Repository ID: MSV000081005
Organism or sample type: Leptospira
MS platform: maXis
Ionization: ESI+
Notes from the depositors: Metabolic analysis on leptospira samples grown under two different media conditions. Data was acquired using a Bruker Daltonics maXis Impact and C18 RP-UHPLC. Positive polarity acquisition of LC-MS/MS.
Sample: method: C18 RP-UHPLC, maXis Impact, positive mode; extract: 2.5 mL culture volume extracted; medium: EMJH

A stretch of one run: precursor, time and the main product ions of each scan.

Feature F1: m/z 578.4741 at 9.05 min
m/z | I(rel)
81.0727 | 0.027
87.0465 | 0.059
89.0616 | 0.265
95.0888 | 0.071
97.1025 | 0.046
109.1025 | 0.032
111.1207 | 0.028
121.1051 | 0.025
123.1209 | 0.038
133.0895 | 0.644
134.0938 | 0.088
135.1212 | 0.031
147.1196 | 0.027
151.0997 | 0.096
151.1526 | 0.030
177.1172 | 0.159
184.0791 | 0.042
195.1286 | 0.054
239.1561 | 1.000
240.1603 | 0.111
241.1595 | 0.027
261.1366 | 0.048
283.2729 | 0.020
287.2806 | 0.051
309.2849 | 0.044
323.3048 | 0.050
575.4062 | 0.024
575.4484 | 0.022

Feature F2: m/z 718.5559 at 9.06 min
m/z | I(rel)
89.0613 | 0.024
95.0874 | 0.039
97.1030 | 0.034
109.1033 | 0.047
123.1202 | 0.032
133.0903 | 0.065
135.1202 | 0.033
184.0785 | 0.402
239.2438 | 0.072
247.2473 | 0.023
265.2601 | 0.066
282.2860 | 0.052
291.2765 | 0.088
307.2736 | 0.021
309.2866 | 0.058
313.2794 | 0.031
335.3026 | 0.582
336.3068 | 0.074
339.2974 | 0.029
575.5157 | 0.281
576.5217 | 0.122
577.5317 | 1.000
578.5354 | 0.480
579.5385 | 0.108
580.5474 | 0.027
715.5100 | 0.051
716.5227 | 0.027

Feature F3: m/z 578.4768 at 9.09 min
m/z | I(rel)
81.0728 | 0.080
87.0456 | 0.156
89.0622 | 0.308
95.0889 | 0.178
111.1196 | 0.082
121.1025 | 0.097
123.1186 | 0.091
133.0893 | 0.870
134.0896 | 0.094
135.1203 | 0.102
151.1523 | 0.060
177.1171 | 0.189
184.0777 | 0.090
195.1299 | 0.064
239.1563 | 1.000
240.1615 | 0.154
261.1368 | 0.190
283.2673 | 0.058
305.2897 | 0.092
309.2879 | 0.060
321.3272 | 0.356
340.3230 | 0.058
575.4092 | 0.190
578.4723 | 0.066

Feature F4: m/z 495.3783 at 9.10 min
m/z | I(rel)
87.0449 | 0.010
89.0616 | 0.006
173.0838 | 0.107
242.2915 | 0.012
270.3235 | 0.012
284.2715 | 0.007
493.4002 | 0.046
495.3781 | 1.000

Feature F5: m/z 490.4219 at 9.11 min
m/z | I(rel)
89.0621 | 0.453
95.0862 | 0.246
133.0904 | 0.290
151.1015 | 1.000
173.0835 | 0.816
321.3270 | 0.702

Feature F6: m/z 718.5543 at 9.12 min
m/z | I(rel)
95.0885 | 0.032
109.1043 | 0.040
133.0905 | 0.040
135.1207 | 0.023
184.0788 | 0.365
239.2444 | 0.048
247.2487 | 0.024
265.2587 | 0.075
282.2866 | 0.073
308.3049 | 0.021
309.2856 | 0.042
313.2847 | 0.040
335.3039 | 0.080
575.5170 | 0.285
576.5189 | 0.105
577.5342 | 1.000
578.5381 | 0.458
579.5414 | 0.145
580.5450 | 0.023
715.4865 | 0.027
715.5638 | 0.026

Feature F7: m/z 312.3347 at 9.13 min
m/z | I(rel)
88.0777 | 0.128
310.3240 | 0.130
312.3347 | 1.000

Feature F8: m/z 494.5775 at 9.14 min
m/z | I(rel)
85.1034 | 0.009
109.1038 | 0.008
173.0814 | 0.009
242.2931 | 0.016
270.3218 | 0.011
494.5789 | 1.000

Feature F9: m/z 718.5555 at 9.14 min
m/z | I(rel)
81.0722 | 0.023
95.0872 | 0.033
97.1028 | 0.021
109.1040 | 0.047
133.0891 | 0.025
135.1207 | 0.044
149.1371 | 0.025
184.0788 | 0.413
185.0814 | 0.037
239.2463 | 0.060
247.2519 | 0.028
265.2616 | 0.068
282.2867 | 0.067
308.3023 | 0.033
309.2882 | 0.031
313.2831 | 0.056
335.3047 | 0.035
339.2975 | 0.038
575.5171 | 0.307
576.5215 | 0.116
577.5339 | 1.000
578.5367 | 0.480
579.5439 | 0.118
580.5474 | 0.028
715.5610 | 0.022

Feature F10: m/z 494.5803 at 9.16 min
m/z | I(rel)
173.0813 | 0.006
242.2915 | 0.017
270.3229 | 0.013
283.2684 | 0.006
307.1147 | 0.007
311.2988 | 0.007
491.3924 | 0.006
494.5787 | 1.000

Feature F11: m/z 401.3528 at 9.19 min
m/z | I(rel)
81.0727 | 0.060
93.0711 | 0.055
95.0888 | 0.204
107.0880 | 0.057
109.1044 | 0.101
121.1045 | 0.083
123.1212 | 0.053
133.1053 | 0.088
135.0824 | 0.043
135.1197 | 0.078
145.1072 | 0.053
147.1216 | 0.078
149.1373 | 0.103
157.1045 | 0.109
159.1208 | 0.140
161.1013 | 0.070
173.1380 | 0.091
175.1181 | 0.183
177.1305 | 0.050
201.1715 | 0.049
213.1692 | 0.046
219.2156 | 0.043
253.2034 | 0.053
303.2786 | 0.053
365.3294 | 0.108
383.3418 | 0.277
384.3436 | 0.112
401.3517 | 1.000

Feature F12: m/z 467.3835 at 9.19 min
m/z | I(rel)
464.3647 | 0.035
465.2314 | 0.023
465.3301 | 0.139
467.3841 | 1.000

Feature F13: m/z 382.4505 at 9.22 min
m/z | I(rel)
105.0721 | 0.036
382.4525 | 1.000

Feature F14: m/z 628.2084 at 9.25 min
m/z | I(rel)
73.0485 | 0.057
149.0490 | 0.060
167.0604 | 0.086
223.0703 | 0.604
224.0713 | 0.156
225.0506 | 0.234
226.0504 | 0.062
267.0088 | 0.060
281.0592 | 0.086
285.0179 | 0.377
286.0185 | 0.121
287.0144 | 0.052
297.0884 | 0.085
299.0709 | 0.575
300.0719 | 0.134
301.0699 | 0.099
341.0268 | 0.046
355.0797 | 1.000
356.0795 | 0.401
357.0770 | 0.219
359.0378 | 0.208
360.0399 | 0.087
361.0367 | 0.058
371.1124 | 0.226
372.1110 | 0.107
373.1044 | 0.075
429.0984 | 0.100
626.4566 | 0.057

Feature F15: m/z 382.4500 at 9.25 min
m/z | I(rel)
189.0065 | 0.038
270.3236 | 0.062
382.4510 | 1.000

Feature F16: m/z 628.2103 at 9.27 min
m/z | I(rel)
73.0497 | 0.090
91.0603 | 0.102
149.0488 | 0.078
167.0609 | 0.090
223.0700 | 0.586
224.0707 | 0.122
225.0497 | 0.265
226.0509 | 0.072
227.0470 | 0.051
267.0062 | 0.053
281.0597 | 0.118
285.0179 | 0.413
286.0191 | 0.110
297.0891 | 0.076
299.0703 | 0.559
300.0700 | 0.148
301.0684 | 0.074
341.0293 | 0.052
355.0800 | 1.000
356.0807 | 0.381
357.0765 | 0.180
359.0387 | 0.298
360.0379 | 0.086
361.0372 | 0.052
371.1121 | 0.239
372.1122 | 0.061
373.0955 | 0.067
429.1018 | 0.076

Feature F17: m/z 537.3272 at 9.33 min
m/z | I(rel)
89.0624 | 0.030
256.2703 | 0.035
282.2892 | 0.057
284.2963 | 0.035
299.3189 | 0.033
387.3384 | 0.091
388.3419 | 0.035
405.2032 | 0.031
534.3967 | 0.155
535.4094 | 0.109
537.3267 | 1.000

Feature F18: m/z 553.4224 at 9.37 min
m/z | I(rel)
87.0468 | 0.059
133.0928 | 0.052
217.1170 | 0.049
225.0520 | 0.058
387.3444 | 0.070
550.3931 | 0.047
550.4390 | 0.077
550.6450 | 1.000
551.3470 | 0.044
551.4210 | 0.081
551.6505 | 0.421
553.4268 | 0.818

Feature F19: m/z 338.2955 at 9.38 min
m/z | I(rel)
134.1006 | 0.321
266.2013 | 0.033
267.2044 | 0.070
268.2101 | 0.027
338.2961 | 1.000

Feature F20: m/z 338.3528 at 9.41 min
m/z | I(rel)
83.0889 | 0.130
95.0891 | 0.104
97.0666 | 0.105
97.1046 | 0.272
134.1009 | 1.000
135.1168 | 0.104
149.1393 | 0.122
321.3317 | 0.118
338.3543 | 0.183

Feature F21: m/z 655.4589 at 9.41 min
m/z | I(rel)
89.0602 | 0.011
109.1050 | 0.007
133.0919 | 0.020
177.1163 | 0.008
184.0830 | 0.007
261.1366 | 0.014
283.2715 | 0.007
309.2913 | 0.049
310.2914 | 0.011
311.3041 | 0.024
312.3096 | 0.030
313.3133 | 0.019
371.1805 | 0.013
373.1978 | 0.007
652.4052 | 0.006
652.4515 | 0.006
652.5006 | 0.006
652.9167 | 0.005
653.3524 | 0.063
653.4505 | 0.021
655.4584 | 1.000

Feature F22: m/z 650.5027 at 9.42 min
m/z | I(rel)
89.0622 | 0.024
95.0884 | 0.020
111.0470 | 0.025
133.0909 | 0.049
177.1158 | 0.025
184.0800 | 0.034
309.2894 | 0.090
310.2934 | 0.025
311.3057 | 1.000
312.3090 | 0.230
313.3149 | 0.020
647.4633 | 0.059
648.4679 | 0.055
648.9739 | 0.025

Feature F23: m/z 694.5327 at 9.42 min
m/z | I(rel)
89.0638 | 0.139
111.0499 | 0.057
127.0844 | 0.036
133.0901 | 0.172
177.1197 | 0.106
184.0811 | 0.129
267.2773 | 0.040
283.1825 | 0.079
287.1598 | 0.043
307.2687 | 0.039
309.2892 | 0.321
310.2981 | 0.105
311.3048 | 1.000
312.3075 | 0.238
339.3373 | 0.071
349.3199 | 0.048
367.3689 | 0.045
395.3264 | 0.063
481.2813 | 0.046
514.4787 | 0.070
550.5191 | 0.074
551.5186 | 0.198
552.5229 | 0.053
677.5057 | 0.061
678.5056 | 0.051
691.4902 | 0.142
692.4518 | 0.084
692.9706 | 0.076

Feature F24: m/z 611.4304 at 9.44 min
m/z | I(rel)
87.0485 | 0.014
89.0605 | 0.013
133.0904 | 0.022
177.1191 | 0.013
184.0792 | 0.010
217.1149 | 0.014
309.2875 | 0.093
310.2933 | 0.030
311.3056 | 0.031
312.3017 | 0.013
313.3145 | 0.014
327.1524 | 0.018
339.3331 | 0.013
608.4717 | 0.010
609.3286 | 0.102
609.4054 | 0.022
609.4832 | 0.018
611.4323 | 1.000

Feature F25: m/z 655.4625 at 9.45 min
m/z | I(rel)
89.0628 | 0.090
95.0876 | 0.040
133.0908 | 0.100
177.1196 | 0.038
184.0789 | 0.039
309.2922 | 0.192
310.2929 | 0.046
311.3033 | 0.056
312.3088 | 0.024
339.3377 | 0.152
340.3398 | 0.028
652.4693 | 0.028
653.3561 | 0.293
653.4718 | 0.088
655.4600 | 1.000

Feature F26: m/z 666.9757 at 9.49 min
m/z | I(rel)
87.0473 | 1.000
89.0626 | 0.074
99.0805 | 0.041
109.1053 | 0.043
117.0960 | 0.156
133.0914 | 0.133
145.0947 | 0.051
177.1205 | 0.049
184.0796 | 0.135
203.1360 | 0.144
233.1830 | 0.108
261.1804 | 0.064
283.2747 | 0.078
307.2741 | 0.045
309.2893 | 0.167
310.2940 | 0.057
311.3064 | 0.075
327.2112 | 0.066
341.2086 | 0.065
417.2577 | 0.051
443.7375 | 0.045
481.2763 | 0.043
646.4564 | 0.084
663.4689 | 0.074
663.9472 | 0.040
664.4965 | 0.055
665.4081 | 0.041
665.4495 | 0.060

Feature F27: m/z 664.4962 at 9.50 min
m/z | I(rel)
87.0463 | 1.000
88.0477 | 0.052
117.0952 | 0.230
133.0923 | 0.083
145.0912 | 0.092
175.1411 | 0.150
177.1175 | 0.101
184.0799 | 0.084
200.1312 | 0.068
203.1358 | 0.228
233.1857 | 0.068
309.2891 | 0.334
311.3047 | 0.224
341.2031 | 0.078
349.1985 | 0.061
417.2643 | 0.106
443.2433 | 0.056
475.3071 | 0.079
591.3898 | 0.058
661.4865 | 0.218
661.9663 | 0.135
662.4622 | 0.168
662.9325 | 0.057

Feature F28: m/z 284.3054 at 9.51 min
m/z | I(rel)
69.0728 | 0.029
70.0669 | 0.026
81.0736 | 0.017
83.0897 | 0.047
84.0835 | 0.084
85.1039 | 0.019
95.0888 | 0.022
96.0856 | 0.012
97.0935 | 0.012
97.1044 | 0.018
98.0999 | 0.047
140.1483 | 0.018
252.2772 | 0.010
266.2939 | 0.125
267.2977 | 0.025
284.3050 | 1.000

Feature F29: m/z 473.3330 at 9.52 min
m/z | I(rel)
249.0768 | 0.235
251.0540 | 0.045
305.1407 | 0.590
306.1431 | 0.104
307.1244 | 0.191
361.2063 | 1.000
362.2090 | 0.271
363.1866 | 0.111
364.1930 | 0.036
417.2683 | 0.211
418.2726 | 0.081
470.2547 | 0.032
471.3458 | 0.272
473.3386 | 0.086

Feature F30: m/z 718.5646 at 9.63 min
m/z | I(rel)
81.0721 | 0.026
83.0885 | 0.022
95.0868 | 0.028
97.1061 | 0.027
109.1055 | 0.062
184.0810 | 0.517
185.0825 | 0.024
239.2463 | 0.064
265.2659 | 0.062
282.2899 | 0.062
309.2916 | 0.030
313.2860 | 0.049
339.3059 | 0.021
575.5233 | 0.170
576.5257 | 0.057
577.5397 | 1.000
578.5438 | 0.497
579.5493 | 0.162
580.5554 | 0.035
715.5659 | 0.035
716.5347 | 0.026
716.5692 | 0.024

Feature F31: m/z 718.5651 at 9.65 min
m/z | I(rel)
81.0729 | 0.024
95.0888 | 0.035
109.1048 | 0.031
184.0809 | 0.583
185.0832 | 0.028
239.2465 | 0.059
265.2622 | 0.059
282.2897 | 0.068
309.2919 | 0.043
313.2853 | 0.037
339.3017 | 0.029
575.5212 | 0.174
576.5284 | 0.094
577.5412 | 1.000
578.5430 | 0.376
579.5499 | 0.147
580.5576 | 0.042
715.5165 | 0.024
715.5666 | 0.030
716.5683 | 0.036

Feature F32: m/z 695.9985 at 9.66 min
m/z | I(rel)
87.0473 | 0.988
88.0527 | 0.082
89.0621 | 0.080
117.0958 | 0.260
133.0922 | 0.120
145.0933 | 0.138
157.1239 | 0.052
161.1416 | 0.058
175.1427 | 0.124
177.1198 | 0.134
184.0808 | 1.000
203.1364 | 0.223
233.1837 | 0.089
261.1798 | 0.072
309.2917 | 0.561
310.2930 | 0.127
311.3022 | 0.052
327.2143 | 0.057
341.2079 | 0.088
514.4818 | 0.059
533.3484 | 0.062
551.5250 | 0.074
591.3933 | 0.054
638.4773 | 0.056
692.4711 | 0.071
693.4319 | 0.054
693.5207 | 0.111
693.6392 | 0.208

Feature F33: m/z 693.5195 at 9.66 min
m/z | I(rel)
87.0472 | 1.000
89.0643 | 0.154
117.0966 | 0.170
133.0905 | 0.223
145.0936 | 0.097
175.1403 | 0.127
177.1205 | 0.072
184.0826 | 0.184
203.1366 | 0.290
204.1386 | 0.084
233.1869 | 0.080
261.1817 | 0.080
307.2860 | 0.067
309.2932 | 0.355
310.2998 | 0.080
311.3084 | 0.070
319.2231 | 0.064
327.2145 | 0.068
417.2586 | 0.081
533.3546 | 0.081
549.5105 | 0.182
550.5115 | 0.105
551.5258 | 0.142
690.4720 | 0.118
690.5256 | 0.066
691.4851 | 0.217
691.9741 | 0.143
693.5268 | 0.099

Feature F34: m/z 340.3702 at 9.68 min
m/z | I(rel)
88.0786 | 0.125
270.3240 | 0.012
338.2949 | 0.011
338.3519 | 0.028
340.3695 | 1.000

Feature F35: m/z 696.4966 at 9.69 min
m/z | I(rel)
81.0330 | 0.022
87.0467 | 0.522
88.0492 | 0.030
89.0624 | 0.051
117.0950 | 0.105
125.0040 | 0.035
133.0920 | 0.042
145.0910 | 0.039
157.1286 | 0.030
175.1387 | 0.060
184.0798 | 1.000
200.1283 | 0.024
203.1342 | 0.095
233.1858 | 0.052
261.1784 | 0.068
309.2899 | 0.142
310.2926 | 0.061
311.3007 | 0.064
327.2151 | 0.026
417.2619 | 0.027
514.4796 | 0.026
533.3495 | 0.024
693.5062 | 0.090
693.6411 | 0.048
694.5174 | 0.078
694.6391 | 0.045

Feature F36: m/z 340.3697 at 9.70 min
m/z | I(rel)
88.0791 | 0.119
89.0819 | 0.008
270.3325 | 0.006
338.3508 | 0.007
340.3699 | 1.000

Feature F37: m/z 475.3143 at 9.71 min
m/z | I(rel)
89.0624 | 0.023
133.0894 | 0.021
147.1252 | 0.022
175.0220 | 0.023
251.0564 | 0.795
252.0586 | 0.136
253.0615 | 0.029
307.1212 | 1.000
308.1245 | 0.239
363.1856 | 0.859
364.1883 | 0.252
365.1865 | 0.031
419.2481 | 0.058
420.2538 | 0.036
473.3148 | 0.024

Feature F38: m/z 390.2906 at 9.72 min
m/z | I(rel)
81.0731 | 0.068
95.0880 | 0.123
97.1041 | 0.119
109.1048 | 0.076
119.0897 | 0.073
142.1643 | 0.106
149.0242 | 0.060
149.1394 | 0.054
161.1380 | 0.082
190.1423 | 0.112
245.2373 | 0.116
252.2790 | 0.186
253.2840 | 0.097
263.2458 | 0.061
280.2744 | 1.000
281.2787 | 0.213
288.2490 | 0.095
312.2946 | 0.061
316.2536 | 0.141
322.2824 | 0.270
323.2913 | 0.087
358.2587 | 0.098
388.2176 | 0.061

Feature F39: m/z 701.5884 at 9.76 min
m/z | I(rel)
125.0048 | 0.026
149.0513 | 0.020
167.0624 | 0.029
184.0812 | 1.000
185.0840 | 0.067
223.0727 | 0.101
224.0724 | 0.025
225.0547 | 0.035
285.0215 | 0.046
297.0946 | 0.026
299.0732 | 0.110
300.0760 | 0.022
355.0846 | 0.202
356.0847 | 0.077
357.0835 | 0.039
359.0435 | 0.078
360.0447 | 0.031
371.1147 | 0.065
429.1041 | 0.054
430.1085 | 0.023
698.3967 | 0.022
698.4797 | 0.039
698.9761 | 0.029
699.4891 | 0.030
699.5251 | 0.034
701.5831 | 0.021

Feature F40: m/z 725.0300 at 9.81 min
m/z | I(rel)
86.1013 | 0.116
87.0482 | 1.000
88.0520 | 0.070
117.0956 | 0.167
133.0927 | 0.126
145.0933 | 0.079
146.9893 | 0.109
175.1432 | 0.093
184.0824 | 0.441
200.1323 | 0.087
203.1384 | 0.190
233.1868 | 0.100
261.1832 | 0.053
309.2935 | 0.631
310.2978 | 0.133
311.3080 | 0.080
339.3421 | 0.556
340.3455 | 0.120
540.5013 | 0.394
541.5010 | 0.160
664.4979 | 0.260
665.5076 | 0.095
721.4308 | 0.061
721.4999 | 0.119
721.5522 | 0.053
722.0054 | 0.079
722.5457 | 0.063
723.4984 | 0.058

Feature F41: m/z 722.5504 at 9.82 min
m/z | I(rel)
87.0481 | 0.768
117.0962 | 0.126
133.0922 | 0.129
145.0934 | 0.100
146.9904 | 0.089
175.1415 | 0.122
184.0833 | 0.591
203.1375 | 0.265
229.1606 | 0.082
233.1833 | 0.126
266.2683 | 0.080
309.2948 | 0.703
310.2989 | 0.098
311.3072 | 0.101
313.2916 | 0.086
339.3425 | 0.371
340.3452 | 0.090
417.2679 | 0.084
540.5013 | 0.269
541.5046 | 0.137
577.5453 | 0.380
578.5491 | 1.000
579.5546 | 0.465
580.5610 | 0.205
664.4905 | 0.218
719.5266 | 0.216
720.0453 | 0.085
720.5107 | 0.106

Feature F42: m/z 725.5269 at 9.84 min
m/z | I(rel)
87.0481 | 1.000
115.0808 | 0.062
117.0964 | 0.143
133.0910 | 0.081
145.0916 | 0.075
146.9867 | 0.049
175.1413 | 0.095
184.0821 | 0.292
203.1366 | 0.124
233.1853 | 0.075
261.1837 | 0.083
283.2790 | 0.057
309.2937 | 0.617
310.2987 | 0.138
311.3035 | 0.051
339.3411 | 0.381
340.3470 | 0.087
341.2097 | 0.088
417.2643 | 0.056
475.3056 | 0.046
540.4962 | 0.185
541.5052 | 0.074
664.4957 | 0.185
665.5004 | 0.055
722.5078 | 0.049
722.5404 | 0.049
723.5630 | 0.080
725.5210 | 0.048

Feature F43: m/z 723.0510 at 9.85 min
m/z | I(rel)
87.0482 | 1.000
89.0619 | 0.103
99.0861 | 0.089
109.1066 | 0.088
117.0965 | 0.294
133.0938 | 0.154
175.1420 | 0.146
184.0819 | 0.613
200.1320 | 0.139
203.1369 | 0.234
233.1876 | 0.107
309.2946 | 0.741
310.2957 | 0.175
339.3416 | 0.676
340.3448 | 0.128
341.2092 | 0.108
417.2646 | 0.091
540.5001 | 0.242
541.4990 | 0.123
578.5468 | 0.573
579.5576 | 0.474
580.5649 | 0.153
664.4977 | 0.224
665.5001 | 0.111
719.5305 | 0.182
720.5327 | 0.201
720.9974 | 0.106
721.4924 | 0.204

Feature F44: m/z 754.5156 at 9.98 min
m/z | I(rel)
87.0442 | 1.000
89.0596 | 0.057
117.0915 | 0.159
133.0856 | 0.087
145.0869 | 0.100
146.9800 | 0.045
157.1252 | 0.047
164.0095 | 0.065
175.1364 | 0.131
177.1138 | 0.041
184.0748 | 0.882
200.1230 | 0.062
203.1285 | 0.238
204.1323 | 0.063
229.1405 | 0.049
233.1751 | 0.064
261.1736 | 0.090
283.2650 | 0.060
309.2790 | 0.221
310.2870 | 0.060
341.2039 | 0.045
399.2343 | 0.042
417.2518 | 0.050
475.2931 | 0.045
734.5073 | 0.042
751.4955 | 0.089
751.9907 | 0.046
752.5230 | 0.071

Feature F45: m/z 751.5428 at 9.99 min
m/z | I(rel)
87.0444 | 1.000
88.0467 | 0.062
89.0585 | 0.091
99.0794 | 0.080
117.0912 | 0.194
118.0935 | 0.051
133.0863 | 0.158
145.0882 | 0.137
157.1244 | 0.084
164.0108 | 0.050
175.1328 | 0.081
177.1171 | 0.061
184.0739 | 0.539
200.1245 | 0.066
203.1273 | 0.222
204.1308 | 0.080
229.1416 | 0.069
233.1759 | 0.117
261.1680 | 0.057
283.2632 | 0.065
307.2642 | 0.081
309.2794 | 0.207
310.2793 | 0.083
311.2955 | 0.055
417.2411 | 0.064
475.2903 | 0.083
748.4838 | 0.095
749.4850 | 0.077

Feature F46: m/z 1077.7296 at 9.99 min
m/z | I(rel)
89.0595 | 0.062
133.0865 | 0.165
177.1132 | 0.070
265.2539 | 0.038
281.2484 | 0.086
283.2640 | 0.237
284.2669 | 0.048
307.2640 | 0.108
309.2801 | 1.000
310.2835 | 0.221
311.2892 | 0.037
323.2593 | 0.040
325.2776 | 0.023
353.3065 | 0.024
393.2097 | 0.020
481.2635 | 0.023
525.2877 | 0.030
569.3157 | 0.032
569.4050 | 0.026
1075.6926 | 0.021

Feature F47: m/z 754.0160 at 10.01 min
m/z | I(rel)
81.0325 | 0.038
87.0442 | 1.000
88.0497 | 0.051
117.0916 | 0.155
133.0862 | 0.064
135.1172 | 0.041
145.0866 | 0.124
157.1231 | 0.056
164.0064 | 0.036
175.1337 | 0.124
177.1119 | 0.051
184.0743 | 0.735
200.1251 | 0.059
203.1300 | 0.231
233.1757 | 0.078
261.1681 | 0.068
283.2627 | 0.076
309.2795 | 0.264
310.2853 | 0.060
311.3013 | 0.068
319.2155 | 0.073
475.2896 | 0.045
733.4929 | 0.078
751.0236 | 0.037
751.5204 | 0.061
752.0423 | 0.037
752.5131 | 0.039
754.0259 | 0.053

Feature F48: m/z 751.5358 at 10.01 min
m/z | I(rel)
87.0441 | 1.000
117.0916 | 0.217
133.0859 | 0.059
145.0853 | 0.062
157.1251 | 0.052
175.1337 | 0.069
184.0731 | 0.575
200.1221 | 0.097
203.1279 | 0.317
233.1724 | 0.074
261.1729 | 0.059
307.2657 | 0.049
309.2806 | 0.285
310.2859 | 0.064
311.2961 | 0.059
359.2063 | 0.068
399.2419 | 0.054
475.2908 | 0.048
533.3264 | 0.079
570.5215 | 0.061
613.3345 | 0.048
649.4030 | 0.047
707.4707 | 0.052
748.4865 | 0.100
749.4132 | 0.048
749.4928 | 0.135
749.9964 | 0.060
751.5347 | 0.079

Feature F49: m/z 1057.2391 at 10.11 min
m/z | I(rel)
87.0442 | 0.020
89.0596 | 0.065
95.0858 | 0.020
121.1015 | 0.020
133.0866 | 0.162
135.1179 | 0.022
177.1133 | 0.060
265.2544 | 0.040
281.2488 | 0.078
283.2637 | 0.261
284.2670 | 0.046
305.2469 | 0.024
307.2637 | 0.126
308.2700 | 0.033
309.2795 | 1.000
310.2835 | 0.238
311.2902 | 0.055
323.2581 | 0.045
325.2730 | 0.021
353.3052 | 0.028
437.2371 | 0.024
481.2592 | 0.023
525.2877 | 0.022

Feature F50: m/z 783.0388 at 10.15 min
m/z | I(rel)
87.0443 | 0.232
89.0592 | 0.022
117.0915 | 0.063
133.0865 | 0.037
145.0873 | 0.030
146.9827 | 0.024
184.0740 | 1.000
185.0794 | 0.038
203.1299 | 0.082
233.1760 | 0.025
261.1682 | 0.030
283.2663 | 0.034
309.2801 | 0.124
310.2825 | 0.022
779.5209 | 0.066
780.0253 | 0.037
780.5338 | 0.032
781.5291 | 0.030

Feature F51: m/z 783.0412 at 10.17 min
m/z | I(rel)
87.0446 | 0.220
117.0919 | 0.054
125.0006 | 0.020
133.0861 | 0.046
145.0867 | 0.024
146.9819 | 0.028
175.1367 | 0.026
177.1147 | 0.028
184.0746 | 1.000
185.0781 | 0.036
200.1229 | 0.024
203.1296 | 0.089
233.1758 | 0.038
261.1733 | 0.027
307.2689 | 0.024
309.2811 | 0.121
310.2844 | 0.027
417.2514 | 0.023
599.4998 | 0.021
779.5190 | 0.085
780.0273 | 0.084
780.5267 | 0.056
781.0291 | 0.032
781.5216 | 0.037
